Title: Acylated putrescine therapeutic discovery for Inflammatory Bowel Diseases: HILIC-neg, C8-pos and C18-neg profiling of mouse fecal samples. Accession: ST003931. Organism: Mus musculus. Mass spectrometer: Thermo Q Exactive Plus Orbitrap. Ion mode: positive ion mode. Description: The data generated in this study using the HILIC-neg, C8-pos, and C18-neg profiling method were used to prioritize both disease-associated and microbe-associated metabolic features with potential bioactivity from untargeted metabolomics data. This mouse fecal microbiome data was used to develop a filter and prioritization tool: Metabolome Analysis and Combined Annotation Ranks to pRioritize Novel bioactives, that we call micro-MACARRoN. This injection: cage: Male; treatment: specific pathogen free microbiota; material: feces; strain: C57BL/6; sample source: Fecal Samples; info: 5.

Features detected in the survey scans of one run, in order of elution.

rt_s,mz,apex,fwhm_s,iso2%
345,694.503,2.8e5,7,-
345,538.387,7.1e5,4,-
345,334.310,6.0e5,10,-
346,569.478,8.6e5,3,8
346,425.305,8.5e5,5,-
346,353.245,3.2e5,3,-
346,693.435,2.7e5,4,-
346,348.290,8.7e5,4,-
346,395.214,4.4e5,4,-
347,305.245,6.8e5,2,-
347,631.465,4.6e5,3,-
347,379.262,4.0e5,3,-
347,389.197,1.0e6,4,-
347,609.483,9.1e5,2,-
347,923.669,4.5e5,3,21
347,403.213,4.2e5,4,-
347,929.686,4.2e5,3,26
347,363.286,9.9e5,2,-
347,367.216,4.9e5,3,-
347,353.236,4.3e5,4,-
347,374.307,4.1e5,4,-
347,300.289,3.0e5,4,-
348,381.231,1.2e6,4,-
348,719.560,6.9e5,2,-
348,508.376,5.1e5,3,-
348,975.777,4.7e5,1,-
348,380.247,3.4e5,4,-
348,420.313,3.2e5,3,-
348,339.220,2.9e5,3,-
348,421.309,1.2e6,2,-
348,406.297,8.2e5,2,-
348,488.311,3.5e5,2,-
348,711.574,9.0e5,3,15
348,983.756,3.6e5,2,-
348,450.288,3.2e5,2,-
348,510.392,4.8e5,4,-
348,961.774,3.5e5,2,-
349,679.518,1.5e6,3,-
349,782.665,6.4e5,2,-
349,685.535,6.3e5,3,-
349,764.604,3.1e5,2,-
349,805.644,3.0e5,1,-
349,460.415,8.1e5,5,-
349,358.331,5.4e5,3,-
349,595.383,5.3e5,2,-
349,779.618,3.7e5,2,-
349,399.269,3.3e5,1,-
349,359.359,7.0e5,2,-
349,605.763,4.2e5,2,-
349,757.654,3.8e5,1,-
349,365.302,3.7e5,2,-
349,343.321,3.5e5,2,-
349,385.311,1.2e6,9,-
349,508.347,4.0e5,3,-
350,392.364,3.9e5,2,-
350,562.071,2.8e5,2,-
350,708.602,7.0e5,7,-
350,447.346,5.8e5,4,-
350,591.403,3.7e5,2,-
350,468.345,1.6e6,2,-
351,399.327,4.2e5,4,-
351,289.293,4.0e5,2,-
351,363.327,4.9e5,2,-
351,802.580,1.3e6,5,-
351,768.577,1.0e6,5,-
351,791.547,6.3e5,3,-
352,818.566,9.3e5,5,-
352,763.565,9.1e5,7,-
352,321.209,3.8e5,5,-
352,522.400,1.4e6,4,-
352,707.600,1.3e6,4,-
353,457.283,1.4e6,8,-
353,360.337,1.2e6,3,-
353,815.592,9.4e5,4,-
353,745.645,8.6e5,6,-
353,399.327,4.4e5,6,-
353,725.610,4.7e5,3,-
353,363.326,4.2e5,2,-
354,314.277,5.1e5,17,-
354,350.306,5.3e5,3,-
354,421.368,4.3e5,3,-
354,404.344,4.2e5,3,-
355,547.062,6.0e5,3,-
355,449.285,1.3e6,5,-
355,508.347,8.9e5,4,-
355,741.516,6.6e5,3,-
355,368.425,1.1e6,4,-
355,517.711,3.0e5,4,-
355,782.666,6.0e5,3,-
355,679.518,4.6e5,2,-
355,525.271,4.5e5,4,-
355,384.346,2.6e5,2,-
356,757.655,7.6e5,4,-
356,450.288,5.0e5,3,-
356,561.737,2.8e5,2,-
356,229.199,5.6e5,39,-
356,406.297,3.9e5,4,-
356,746.038,3.4e5,2,-
356,357.300,5.3e5,3,-
356,425.304,4.9e5,5,-
356,665.500,3.1e5,3,-
356,767.548,2.8e5,3,-
356,364.256,2.6e5,2,-
356,756.652,1.1e6,5,-
356,511.256,7.3e5,5,-
356,532.387,3.6e5,2,-
356,616.114,3.1e5,1,-
356,509.350,2.6e5,2,-
356,466.275,2.5e5,4,-
357,766.606,5.4e5,4,-
357,330.337,3.5e5,125,-
357,616.761,3.4e5,3,-
357,399.269,3.3e5,4,-
357,654.462,3.0e5,2,-
357,764.606,3.9e5,3,-
357,601.103,3.0e5,5,-
357,407.293,1.1e6,7,-
357,513.303,4.9e5,3,-
357,616.092,4.3e5,7,-
357,432.359,3.6e5,4,-
358,594.413,4.6e5,4,-
358,421.309,3.8e5,6,-
358,430.369,3.0e5,4,-
358,714.605,2.5e5,2,-
358,524.452,2.5e5,5,-
358,711.574,7.2e5,7,-
358,654.795,2.5e5,3,-
358,464.410,4.5e5,4,-
359,568.478,2.5e5,4,-
359,455.349,1.1e6,5,-
359,909.550,5.5e5,4,-
359,712.578,3.5e5,6,-
359,640.120,2.6e5,5,-
360,616.427,3.4e5,5,-
360,625.446,3.0e5,5,-
360,407.313,2.9e5,6,-
361,625.111,2.8e5,5,-
362,351.289,4.3e5,4,-
362,771.575,1.3e6,4,12
362,595.760,4.5e5,6,-
362,630.768,2.6e5,6,-
363,288.922,2.8e5,18,-
363,279.159,8.0e5,5,-
363,566.409,4.1e5,7,-
363,449.337,1.1e6,4,-
363,408.308,8.8e5,33,-
363,429.240,6.6e5,4,9
363,596.094,4.6e5,6,-
363,610.435,3.9e5,7,-
363,626.349,3.8e5,4,-
363,803.543,3.1e5,3,-
363,645.443,2.6e5,6,-
363,425.305,5.7e5,5,-
364,319.300,2.6e5,4,-
364,581.084,4.7e5,7,-
364,367.368,4.6e5,4,-
364,551.734,2.7e5,8,-
364,552.403,9.6e5,5,6
366,537.058,2.8e5,8,-
366,486.431,5.9e5,5,-
366,694.521,3.6e5,8,-
367,511.283,7.0e5,5,-
368,695.022,2.8e5,9,-
368,388.342,9.0e5,4,-
368,402.358,7.2e5,4,-
369,635.774,2.5e5,7,-
369,485.339,1.2e6,5,6
369,464.410,9.7e5,4,-
369,446.375,9.3e5,5,-
369,682.448,3.4e5,4,-
369,583.396,3.0e5,9,-
369,451.355,2.8e5,4,-
369,411.362,2.7e5,4,-
369,351.287,2.5e5,5,-
371,471.372,4.0e5,5,-
371,445.368,4.0e5,7,-
371,324.326,3.5e5,5,-
371,484.473,3.1e5,5,-
371,635.438,2.7e5,6,-
371,321.279,2.5e5,5,-
371,644.458,3.0e5,5,-
371,578.418,2.5e5,5,-
372,396.317,2.9e5,4,-
372,373.332,4.8e5,4,-
372,441.337,6.8e5,4,-
372,472.379,4.8e5,4,-
372,629.783,3.6e5,6,-
372,415.357,1.4e6,5,-
372,395.313,1.2e6,4,-
372,437.339,7.1e5,4,-
373,615.107,3.7e5,7,-
374,449.154,5.0e5,16,-
374,425.305,4.5e5,6,-
374,600.432,3.8e5,7,-
375,447.383,7.9e5,7,-
375,585.756,3.9e5,7,-
375,571.416,2.8e5,6,-
376,487.376,2.7e5,5,-
376,237.075,1.0e6,29,-
376,238.067,4.5e5,27,-
